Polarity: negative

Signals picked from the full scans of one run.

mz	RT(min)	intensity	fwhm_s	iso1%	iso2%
146.933	6.24	1.4e1	12	-	-
301.794	6.24	1.3e1	7	-	-
217.830	6.26	1.0e1	13	-	-
314.792	6.26	7.1e0	8	-	-
193.855	6.26	4.1e0	9	-	-
220.832	6.27	1.2e1	6	-	-
304.792	6.29	2.2e1	11	-	-
270.862	6.29	1.2e1	7	-	-
188.886	6.31	1.2e1	12	-	-
236.873	6.31	3.0e0	6	-	-
145.898	6.33	1.7e1	25	-	-
183.010	6.33	7.6e0	13	-	-
234.865	6.34	5.1e0	6	-	-
154.943	6.34	4.1e0	6	-	-
305.783	6.36	1.4e1	11	-	-
192.886	6.36	9.6e0	14	-	-
102.948	6.39	1.4e1	16	-	-
307.793	6.39	1.2e1	11	-	-
100.933	6.39	1.1e1	14	-	-
112.988	6.39	6.1e0	12	-	-
190.890	6.41	1.5e1	9	-	-
184.891	6.43	1.2e1	10	-	-
259.828	6.43	1.1e1	11	-	-
220.823	6.44	1.3e1	12	-	-
303.784	6.44	1.3e1	7	-	-
492.104	6.44	3.0e0	9	-	-
380.770	6.44	3.0e0	7	-	-
310.777	6.46	1.1e1	5	-	-
103.921	6.46	5.3e0	9	-	-
262.818	6.48	1.2e1	7	-	-
316.872	6.48	1.0e1	8	-	-
306.866	6.48	4.7e0	7	-	-
246.939	6.50	1.9e1	15	-	-
186.891	6.50	1.1e1	13	-	-
270.865	6.50	9.1e0	11	-	-
188.892	6.51	1.6e1	18	-	-
214.836	6.51	1.1e1	18	-	-
305.792	6.53	1.8e1	6	-	-
142.897	6.55	1.7e1	28	-	-
187.891	6.55	1.2e1	9	-	-
447.817	6.56	6.1e0	9	-	-
342.858	6.58	1.2e1	6	-	-
306.784	6.60	1.6e1	7	-	-
103.917	6.60	7.1e0	8	-	-
180.856	6.60	5.1e0	11	-	-
305.866	6.63	8.1e0	7	-	-
190.888	6.65	2.1e1	34	-	-
401.810	6.65	1.3e1	6	-	-
112.988	6.65	8.1e0	13	-	-
791.507	6.65	5.1e0	9	-	-
247.944	6.67	1.1e1	9	-	-
675.581	6.67	3.0e0	10	-	-
877.272	6.68	1.6e1	8	-	-
150.917	6.68	3.5e0	11	-	-
307.779	6.70	1.3e1	6	-	-
187.939	6.70	7.1e0	5	-	-
308.790	6.72	2.3e1	7	-	-
270.863	6.72	1.2e1	7	-	-
178.855	6.73	6.1e0	13	-	-
192.885	6.75	8.1e0	15	-	-
240.874	6.75	7.6e0	6	-	-
420.778	6.75	5.4e0	6	-	-
577.175	6.80	1.1e1	6	-	-
362.752	6.82	5.1e0	7	-	-
636.632	6.82	5.1e0	8	-	-
499.746	6.82	5.1e0	8	-	-
302.788	6.85	1.9e1	11	-	-
114.934	6.85	6.1e0	10	-	-
188.884	6.87	1.5e1	10	-	-
146.932	6.87	1.4e1	11	-	-
406.720	6.87	4.1e0	4	-	-
439.243	6.87	4.1e0	7	-	-
140.902	6.89	2.4e1	32	-	-
174.860	6.89	1.1e1	11	-	-
192.885	6.89	8.1e0	15	-	-
262.821	6.90	1.4e1	22	-	-
187.137	6.90	6.1e0	8	-	-
246.938	6.92	2.0e1	17	-	-
250.945	6.92	1.7e1	16	-	-
247.939	6.92	1.0e1	19	-	-
214.831	6.92	9.1e0	9	-	-
100.935	6.92	8.1e0	31	-	-
418.794	6.92	5.1e0	8	-	-
304.789	6.94	1.9e1	7	-	-
221.084	6.94	1.4e1	4	-	-
175.870	6.94	5.1e0	9	-	-
429.804	6.97	8.1e0	6	-	-
146.937	6.99	1.3e1	9	-	-
237.871	6.99	7.2e0	7	-	-
178.886	7.01	8.1e0	8	-	-
148.908	7.02	1.7e1	12	-	-
261.821	7.02	9.1e0	10	-	-
103.920	7.02	7.1e0	5	-	-
243.815	7.02	4.1e0	9	-	-
184.891	7.04	1.5e1	13	-	-
112.989	7.04	8.1e0	11	-	-
264.815	7.06	8.1e0	7	-	-
146.941	7.07	1.3e1	8	-	-
100.930	7.07	1.2e1	6	-	-
340.862	7.07	1.2e1	16	-	-
